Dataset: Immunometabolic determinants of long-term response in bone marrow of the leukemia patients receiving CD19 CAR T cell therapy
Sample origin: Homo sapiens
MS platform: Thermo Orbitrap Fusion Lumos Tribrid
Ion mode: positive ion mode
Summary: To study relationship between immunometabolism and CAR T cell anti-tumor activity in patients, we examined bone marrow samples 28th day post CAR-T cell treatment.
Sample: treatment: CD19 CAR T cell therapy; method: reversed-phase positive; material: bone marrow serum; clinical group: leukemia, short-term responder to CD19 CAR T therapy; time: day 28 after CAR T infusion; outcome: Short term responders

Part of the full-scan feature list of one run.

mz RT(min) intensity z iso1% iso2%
1224.769 0.98 7.9e5 - - -
181.084 0.98 7.8e5 - - -
1360.073 0.98 6.7e5 - - -
990.786 0.99 5.4e6 1 26 -
1084.781 0.99 5.3e6 1 33 -
1043.302 0.99 5.0e6 2 93 -
601.384 0.99 5.0e6 2 48 -
1077.295 0.99 4.7e6 - - -
1314.748 0.99 4.4e6 1 23 -
191.077 0.99 4.3e6 - - -
169.095 0.99 4.3e6 - - -
1152.768 0.99 4.3e6 1 38 -
178.287 0.99 4.2e6 - - -
745.346 0.99 4.2e6 2 72 -
574.876 0.99 4.2e6 - - -
1111.289 0.99 4.1e6 2 77 -
779.340 0.99 4.0e6 2 85 -
847.327 0.99 4.0e6 2 82 -
1118.774 0.99 3.9e6 1 27 -
881.320 0.99 3.9e6 2 71 -
1280.754 0.99 3.7e6 - - -
752.831 0.99 3.6e6 1 41 -
155.079 0.99 3.6e6 - - -
643.365 0.99 3.6e6 2 74 -
1145.283 0.99 3.5e6 - - -
813.333 0.99 3.5e6 2 91 -
1058.774 0.99 3.5e6 1 28 -
1020.137 0.99 3.2e6 - - -
949.308 0.99 3.2e6 2 75 -
1220.755 0.99 3.0e6 - - -
1017.295 0.99 3.0e6 2 70 -
217.105 0.99 2.9e6 - - -
1065.462 0.99 2.9e6 - - -
1088.124 0.99 2.8e6 - - -
1179.276 0.99 2.7e6 2 95 -
1070.787 0.99 2.6e6 - - -
1048.124 0.99 2.4e6 - - -
1116.112 0.99 2.4e6 - - -
173.078 0.99 2.4e6 - - -
1093.780 0.99 2.3e6 - - -
